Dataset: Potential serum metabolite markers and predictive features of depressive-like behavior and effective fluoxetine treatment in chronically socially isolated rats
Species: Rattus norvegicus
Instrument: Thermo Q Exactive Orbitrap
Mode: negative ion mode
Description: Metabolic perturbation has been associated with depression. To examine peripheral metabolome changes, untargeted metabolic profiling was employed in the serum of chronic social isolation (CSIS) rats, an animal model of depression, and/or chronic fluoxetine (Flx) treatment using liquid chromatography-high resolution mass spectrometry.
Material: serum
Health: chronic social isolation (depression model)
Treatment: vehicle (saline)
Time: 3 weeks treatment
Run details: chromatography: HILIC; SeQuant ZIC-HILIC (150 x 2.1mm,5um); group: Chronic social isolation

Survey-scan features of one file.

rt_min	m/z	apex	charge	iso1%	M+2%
7.25	185.0230	4.4e4	-	-	-
7.25	798.5294	4.2e4	-	-	-
7.25	780.5190	3.3e4	1	45	-
7.25	283.0781	3.3e4	-	-	-
7.25	255.0881	3.2e4	-	-	-
7.25	778.5035	2.8e4	-	-	-
7.25	243.0548	2.7e4	-	-	-
7.25	206.0675	1.8e4	-	-	-
7.25	147.0675	1.1e4	-	-	-
7.25	384.1302	1.0e4	-	-	-
7.25	139.0161	8.1e3	-	-	-
7.31	310.0966	3.9e5	1	13	4
7.31	258.0080	3.6e5	-	-	-
7.31	94.9816	3.5e5	-	-	-
7.31	220.9842	3.0e5	-	-	-
7.31	248.0801	2.4e5	2	33	-
7.31	249.0075	1.6e5	-	-	-
7.31	497.1671	1.4e5	1	25	-
7.31	332.0445	7.4e4	-	-	-
7.31	316.1104	6.6e4	-	-	-
7.31	325.0929	5.8e4	-	-	-
7.31	190.0552	4.8e4	-	-	-
7.31	328.0885	4.5e4	-	-	-
7.31	373.0922	4.4e4	-	-	-
7.31	889.5081	2.9e4	-	-	-
7.31	159.0672	2.6e4	-	-	-
7.31	343.1033	1.6e4	-	-	-
7.31	256.0594	1.4e4	-	-	-
7.36	265.0928	4.0e5	1	11	-
7.36	207.0515	3.7e5	1	7	-
7.36	377.0700	2.6e5	1	22	-
7.36	228.0103	2.2e5	-	-	-
7.36	243.1714	1.9e5	-	-	-
7.36	71.0139	1.4e5	-	-	-
7.36	89.0026	9.8e4	-	-	-
7.36	457.0267	8.0e4	-	-	-
7.36	768.5527	7.4e4	1	51	23
7.36	138.0320	5.2e4	-	-	-
7.36	162.8950	4.7e4	-	-	-
7.36	241.0727	3.7e4	-	-	-
7.36	115.0220	3.2e4	-	-	-
7.36	217.0301	3.2e4	-	-	-
7.36	324.1122	2.8e4	-	-	-
7.36	483.1520	2.3e4	-	-	-
7.36	192.9294	1.7e4	-	-	-
7.36	164.8919	1.5e4	-	-	-
7.36	118.0061	1.4e4	-	-	-
7.36	153.0317	1.2e4	-	-	-
7.36	127.9406	9.6e3	-	-	-
7.41	132.8691	4.3e5	-	-	-
7.41	119.0362	3.2e5	-	-	-
7.41	86.0001	2.6e5	-	-	-
7.41	116.9085	2.3e5	-	-	-
7.41	134.8663	2.2e5	-	-	-
7.41	222.0810	2.1e5	-	-	-
7.41	197.8086	1.6e5	-	-	-
7.41	164.0398	1.6e5	-	-	-
7.41	300.0181	1.4e5	-	-	-
7.41	195.8114	1.2e5	-	-	-
7.41	155.8753	1.2e5	-	-	-
7.41	160.8431	1.2e5	-	-	-
7.41	136.8644	1.0e5	-	-	-
7.41	477.1216	1.0e5	-	-	-
7.41	215.0334	9.7e4	-	-	-
7.41	144.0313	8.4e4	-	-	-
7.41	199.8057	7.9e4	-	-	-
7.41	763.4042	5.9e4	-	-	-
7.41	157.8732	5.2e4	-	-	-
7.41	186.0463	4.7e4	-	-	-
7.41	537.1964	4.5e4	-	-	-
7.41	93.0101	3.9e4	-	-	-
7.41	164.8370	3.6e4	-	-	-
7.41	157.0125	3.2e4	-	-	-
7.41	189.8589	3.2e4	-	-	-
7.41	84.9911	2.7e4	-	-	-
7.41	188.9500	2.4e4	-	-	-
7.41	141.8691	2.1e4	-	-	-
7.41	189.9323	1.8e4	-	-	-
7.41	121.0421	1.6e4	-	-	-
7.41	102.9579	1.2e4	-	-	-
7.47	522.3197	2.1e5	-	-	-
7.47	624.2619	2.1e5	-	-	-
7.47	179.0570	1.7e5	1	8	-
7.47	199.9973	1.7e5	2	16	-
7.47	127.0889	7.3e4	-	-	-
7.47	178.8813	7.0e4	-	-	-
7.47	287.6117	6.8e4	-	-	-
7.47	79.9570	5.6e4	-	-	-
7.47	478.2940	4.4e4	-	-	-
7.47	124.0085	4.2e4	-	-	-
7.47	322.0963	4.1e4	-	-	-
7.47	185.0132	3.6e4	-	-	-
7.47	138.0209	3.5e4	-	-	-
7.47	221.0127	2.2e4	-	-	-
7.47	94.0054	2.1e4	-	-	-
7.47	164.0727	2.0e4	-	-	-
7.47	113.9902	2.0e4	-	-	-
7.47	229.9527	1.7e4	-	-	-
7.47	102.9499	1.6e4	-	-	-
7.52	810.5296	5.5e5	1	52	-
7.52	252.0430	4.0e5	-	-	-
7.52	333.0074	2.9e5	1	14	-
7.52	419.1347	1.6e5	-	-	-
7.52	276.1451	1.3e5	-	-	-
7.52	190.9293	1.0e5	-	-	-
7.52	144.1041	8.5e4	-	-	-
7.52	481.2360	7.7e4	-	-	-
7.52	188.0936	7.6e4	-	-	-
7.52	288.6196	7.6e4	2	36	-
7.52	193.0724	4.2e4	-	-	-
7.52	401.0006	3.9e4	-	-	-
7.52	166.9990	3.6e4	-	-	-
7.52	434.9458	3.4e4	-	-	-
7.52	483.2515	3.4e4	-	-	-
7.52	152.9953	3.2e4	-	-	-
7.52	321.0433	2.6e4	-	-	-
7.52	122.0009	2.4e4	-	-	-
7.52	132.0678	1.7e4	-	-	-
7.52	118.0173	1.6e4	-	-	-
7.52	160.0626	1.3e4	-	-	-
7.52	149.0255	1.2e4	-	-	-
7.58	250.7389	5.4e5	-	-	-
7.58	252.7366	3.6e5	-	-	-
7.58	285.7075	3.0e5	-	-	-
7.58	287.7051	2.7e5	-	-	-
7.58	248.7409	2.6e5	-	-	-
7.58	435.2525	1.6e5	1	19	-
7.58	294.0651	7.7e4	-	-	-
7.58	254.7341	7.6e4	-	-	-
7.58	437.2671	7.3e4	-	-	-
7.58	354.1194	6.8e4	-	-	-
7.58	459.2522	6.2e4	-	-	-
7.58	204.0519	3.2e4	-	-	-
7.58	203.8201	2.9e4	-	-	-
7.58	82.0303	2.2e4	-	-	-
7.58	78.9576	1.4e4	-	-	-
7.63	333.6527	3.9e5	-	-	-
7.63	196.0291	3.6e5	-	-	-
7.63	327.6594	2.4e5	-	-	-
7.63	409.2360	1.7e5	1	24	-
7.63	186.9441	7.9e4	-	-	-
7.63	335.6502	6.7e4	-	-	-
7.63	286.9771	6.7e4	-	-	-
7.63	407.2201	5.0e4	-	-	-
7.63	200.0571	4.5e4	-	-	-
7.63	126.0322	4.2e4	-	-	-
7.63	275.7600	3.9e4	-	-	-
7.63	148.9052	3.5e4	-	-	-
7.63	156.0677	2.2e4	-	-	-
7.69	537.1619	3.8e5	1	27	85
7.69	513.1618	3.5e5	1	26	98
7.69	258.9821	2.9e5	1	10	101
7.69	369.0826	2.3e5	-	-	-
7.69	257.0781	1.2e5	-	-	-
7.69	178.8450	1.0e5	-	-	-
7.69	491.1599	9.9e4	-	-	-
7.69	390.0225	8.7e4	-	-	-
7.69	288.9750	8.7e4	-	-	-
7.69	392.0205	8.1e4	-	-	-
7.69	249.0075	7.8e4	-	-	-
7.69	231.0625	6.2e4	-	-	-
7.69	267.8501	5.9e4	-	-	-
7.69	517.1750	3.6e4	-	-	-
7.69	372.0667	3.4e4	-	-	-
7.69	337.0393	2.5e4	-	-	-
7.69	226.8475	2.5e4	-	-	-
7.69	215.7698	2.4e4	-	-	-
7.69	250.0391	2.3e4	-	-	-
7.69	111.0214	2.2e4	-	-	-
7.69	121.0056	1.8e4	-	-	-
7.74	371.6091	5.5e5	-	-	-
7.74	261.0073	5.0e5	-	-	-
7.74	126.9236	4.9e5	-	-	-
7.74	182.8256	4.7e5	-	-	-
7.74	379.6006	4.1e5	-	-	-
7.74	124.9256	3.8e5	-	-	-
7.74	391.6664	3.6e5	-	-	-
7.74	184.8236	2.4e5	-	-	-
7.74	304.6802	1.9e5	-	-	-
7.74	180.8279	1.9e5	-	-	-
7.74	290.6951	1.6e5	-	-	-
7.74	302.6820	1.6e5	-	-	-
7.74	226.7614	1.5e5	-	-	-
7.74	306.6779	1.3e5	-	-	-
7.74	489.1620	1.1e5	-	-	-
7.74	180.8429	1.0e5	-	-	-
7.74	228.9719	9.0e4	-	-	-
7.74	184.9462	7.9e4	-	-	-
7.74	303.6810	5.8e4	-	-	-
7.74	345.7190	5.2e4	-	-	-
7.74	265.8521	5.0e4	-	-	-
7.74	308.6761	4.8e4	-	-	-
7.74	347.7165	4.0e4	-	-	-
7.74	215.0027	3.9e4	-	-	-
7.74	146.9074	3.3e4	-	-	-
7.74	473.2307	2.5e4	-	-	-
7.80	92.0351	5.5e5	-	-	-
7.80	341.0877	4.8e5	-	-	-
7.80	220.7672	3.2e5	-	-	-
7.80	345.0190	2.4e5	-	-	-
